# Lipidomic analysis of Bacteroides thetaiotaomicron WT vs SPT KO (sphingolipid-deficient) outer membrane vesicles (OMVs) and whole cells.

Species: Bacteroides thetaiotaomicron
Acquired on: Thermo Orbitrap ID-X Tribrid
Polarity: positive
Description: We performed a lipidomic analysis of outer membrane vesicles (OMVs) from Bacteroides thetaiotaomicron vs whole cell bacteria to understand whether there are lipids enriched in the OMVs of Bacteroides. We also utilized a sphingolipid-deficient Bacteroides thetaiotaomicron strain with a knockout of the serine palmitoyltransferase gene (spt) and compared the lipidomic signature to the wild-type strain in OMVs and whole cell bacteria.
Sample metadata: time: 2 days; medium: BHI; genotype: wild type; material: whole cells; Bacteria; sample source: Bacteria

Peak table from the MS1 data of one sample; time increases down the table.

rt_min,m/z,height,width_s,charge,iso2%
0.46,976.287,4.0e5,1,-,-
0.46,916.331,4.0e5,1,-,-
0.46,902.353,3.9e5,2,-,-
0.46,914.334,3.9e5,2,-,-
0.46,450.665,3.8e5,1,-,-
0.46,682.500,3.7e5,1,-,-
0.46,668.523,3.6e5,1,-,-
0.46,514.679,3.6e5,2,-,-
0.46,858.373,3.6e5,1,-,-
0.46,680.502,3.5e5,1,-,-
0.46,1014.278,3.5e5,1,-,-
0.46,626.538,3.4e5,1,-,-
0.46,814.391,3.4e5,1,-,-
0.46,260.815,3.4e5,1,-,-
0.46,1018.271,3.3e5,1,-,-
0.46,1308.064,3.2e5,1,-,-
0.46,270.156,3.1e5,2,-,-
0.46,812.394,3.0e5,1,-,-
0.46,918.328,3.0e5,1,-,-
0.46,436.688,3.0e5,2,-,-
0.46,574.635,3.0e5,2,-,-
0.46,1306.067,3.0e5,1,-,-
0.46,568.579,2.9e5,1,-,-
0.46,970.296,2.9e5,1,-,-
0.46,572.638,2.9e5,2,-,-
0.46,816.388,2.9e5,1,-,-
0.46,516.676,2.9e5,2,-,-
0.46,270.798,2.8e5,1,-,-
0.46,444.674,2.7e5,1,-,-
0.46,726.481,2.7e5,1,-,-
0.46,792.427,2.7e5,1,-,-
0.46,458.717,2.6e5,2,-,-
0.46,804.408,2.6e5,1,-,-
0.46,632.594,2.6e5,2,-,-
0.46,386.715,2.5e5,2,-,-
0.46,1032.248,2.5e5,1,-,-
0.46,860.368,2.5e5,2,-,-
0.46,454.723,2.5e5,2,-,-
0.46,510.620,2.4e5,1,-,-
0.46,602.576,2.4e5,1,-,-
0.46,502.632,2.3e5,2,-,-
0.46,612.561,2.3e5,1,-,-
0.46,1012.281,2.3e5,1,-,-
0.46,690.552,2.2e5,2,-,-
0.46,280.847,2.2e5,2,-,-
0.46,560.591,2.2e5,1,-,-
0.46,396.765,2.1e5,2,-,-
0.46,630.596,2.0e5,2,-,-
0.46,554.602,1.9e5,1,-,-
0.46,392.706,1.9e5,1,-,-
0.46,522.600,1.9e5,1,-,-
0.46,472.694,1.8e5,2,-,-
0.46,512.682,1.8e5,2,-,-
0.46,678.505,1.7e5,1,-,-
0.46,692.549,1.6e5,2,-,-
0.46,400.759,1.6e5,2,-,-
0.46,588.612,1.5e5,2,-,-
0.46,759.663,5.6e5,1,-,-
0.46,752.711,4.3e5,1,-,-
0.46,750.714,3.6e5,1,-,-
0.46,754.708,3.5e5,2,-,-
0.46,747.755,1.8e5,2,-,-
0.46,748.717,1.8e5,1,-,-
0.46,745.758,1.7e5,2,-,-
0.46,749.752,1.6e5,2,-,-
0.46,485.697,1.6e5,2,-,-
0.46,538.701,1.5e5,2,-,-
0.46,483.700,1.4e5,2,-,-
0.46,763.657,1.3e5,1,-,-
0.46,480.742,1.1e5,2,-,-
0.46,385.188,8.3e4,2,-,-
0.47,348.070,2.0e5,3,-,-
0.47,267.098,1.7e5,3,-,-
0.47,419.233,8.4e4,2,-,-
0.48,288.119,1.8e5,2,-,-
0.48,357.141,8.9e4,3,-,-
0.48,288.192,8.7e4,2,-,-
0.48,280.163,8.4e4,2,-,-
0.48,346.197,4.5e5,3,1,-
0.48,664.117,2.1e5,5,1,-
0.50,306.081,1.6e5,3,1,-
0.50,226.155,1.1e5,3,1,-
0.50,267.059,8.7e4,3,-,-
0.50,284.099,1.7e5,3,1,-
0.51,271.075,1.5e5,3,1,-
0.51,322.055,1.1e5,3,-,-
0.53,320.172,8.4e4,3,1,-
0.54,391.201,1.9e5,2,1,-
0.55,479.187,8.7e4,2,1,-
0.55,290.086,4.0e5,2,1,-
0.56,269.102,2.0e5,2,1,9
0.56,501.169,1.3e5,2,1,-
0.56,256.177,9.8e4,2,-,-
0.56,379.237,7.5e4,6,-,-
0.57,346.970,1.0e5,2,-,-
0.58,251.150,5.4e5,2,1,-
0.59,268.202,4.0e5,2,1,-
0.59,463.222,1.1e5,2,-,-
0.59,288.203,8.7e4,3,1,-
0.61,350.132,4.1e5,2,1,-
0.61,328.150,3.4e5,2,1,-
0.61,245.100,1.9e5,2,-,-
0.61,260.149,1.3e5,3,-,-
0.61,475.259,9.5e4,3,-,-
0.61,372.114,8.0e4,2,-,-
0.63,421.168,5.8e5,1,-,-
0.63,415.254,5.3e5,1,1,-
0.63,509.220,5.0e5,1,-,-
0.63,553.247,4.3e5,1,-,-
0.63,465.194,4.0e5,1,-,-
0.63,371.228,3.7e5,2,1,-
0.63,608.278,2.6e5,1,-,-
0.63,333.116,2.5e5,2,-,-
0.63,282.120,2.4e5,2,-,-
0.63,305.157,2.3e5,1,-,-
0.63,250.093,2.3e5,2,-,-
0.63,262.165,2.3e5,1,-,-
0.63,419.232,2.2e5,2,-,-
0.63,251.150,1.9e5,1,-,-
0.63,273.094,1.9e5,1,-,-
0.63,437.236,1.9e5,1,-,-
0.63,564.252,1.8e5,2,-,-
0.63,285.135,1.8e5,2,-,-
0.63,393.210,1.8e5,1,-,-
0.63,381.188,1.7e5,1,-,-
0.63,250.116,1.7e5,1,-,-
0.63,499.259,1.6e5,1,-,-
0.63,242.186,1.5e5,1,-,-
0.63,277.105,1.5e5,1,-,-
0.63,312.192,1.4e5,2,-,-
0.63,399.187,1.3e5,1,-,-
0.63,525.194,1.1e5,1,-,-
0.63,253.118,9.9e4,1,-,-
0.63,303.105,9.7e4,1,-,-
0.63,258.074,8.9e4,2,-,-
0.63,329.201,8.6e4,2,-,-
0.63,324.153,8.5e4,2,-,-
0.63,463.295,8.5e4,2,-,-
0.63,367.173,8.1e4,1,-,-
0.63,561.798,7.8e4,1,-,-
0.64,270.192,5.5e5,2,1,-
0.64,298.097,4.3e5,2,-,-
0.64,301.119,4.3e5,2,-,-
0.64,324.130,4.2e5,2,-,-
0.64,283.105,3.9e5,2,1,-
0.64,578.338,3.7e5,2,1,-
0.64,326.207,3.6e5,2,1,-
0.64,283.175,3.6e5,2,-,-
0.64,344.228,3.4e5,1,-,-
0.64,296.197,3.1e5,2,-,-
0.64,377.142,2.6e5,2,-,-
0.64,304.177,2.6e5,2,1,-
0.64,243.053,2.4e5,2,-,-
0.64,446.260,2.3e5,2,-,-
0.64,459.280,2.2e5,2,-,-
0.64,322.212,2.2e5,2,-,-
0.64,327.201,2.1e5,1,-,-
0.64,249.061,1.9e5,2,-,-
0.64,317.121,1.8e5,2,-,-
0.64,636.343,1.8e5,2,-,-
0.64,262.201,1.7e5,2,-,-
0.64,300.202,1.6e5,2,-,-
0.64,474.254,1.4e5,2,-,-
0.64,400.218,1.3e5,2,-,-
0.64,402.234,1.3e5,2,-,-
0.64,238.107,1.2e5,2,-,-
0.64,399.235,1.2e5,1,-,-
0.64,328.160,1.1e5,2,-,-
0.64,444.244,1.1e5,1,-,-
0.64,380.193,1.0e5,2,-,-
0.64,244.154,1.0e5,2,-,-
0.64,622.364,9.6e4,2,-,-
0.64,430.228,8.6e4,2,-,-
0.64,204.042,8.4e4,2,-,-
0.64,257.099,7.5e4,2,-,-
0.66,608.385,2.9e5,2,1,4
0.66,294.227,9.4e4,3,1,-
0.66,288.217,8.2e4,4,1,-
0.70,652.411,8.1e4,4,1,-
2.30,416.213,1.1e5,22,-,-
2.36,246.206,4.2e5,30,-,-
2.39,264.217,7.6e4,31,-,-
2.39,460.239,1.3e5,18,-,-
2.41,278.233,3.8e5,29,-,-
2.41,228.196,1.2e5,21,1,-
2.45,504.265,1.9e5,15,1,4
2.50,432.280,1.5e5,15,1,-
2.52,548.291,1.7e5,10,1,6
2.55,592.318,8.6e4,6,1,6
2.56,260.222,2.5e5,43,1,-
2.56,534.312,8.3e4,8,1,-
2.57,476.307,2.8e5,10,-,-
2.60,306.121,9.1e4,5,1,-
2.61,520.333,3.2e5,7,-,-
2.64,521.336,7.5e4,7,1,-
2.68,292.248,1.7e5,19,1,-
2.68,564.359,2.8e5,4,1,5
2.68,224.128,1.5e5,199,-,-
2.69,245.128,5.2e5,7,1,-
2.69,267.110,2.9e5,8,1,-
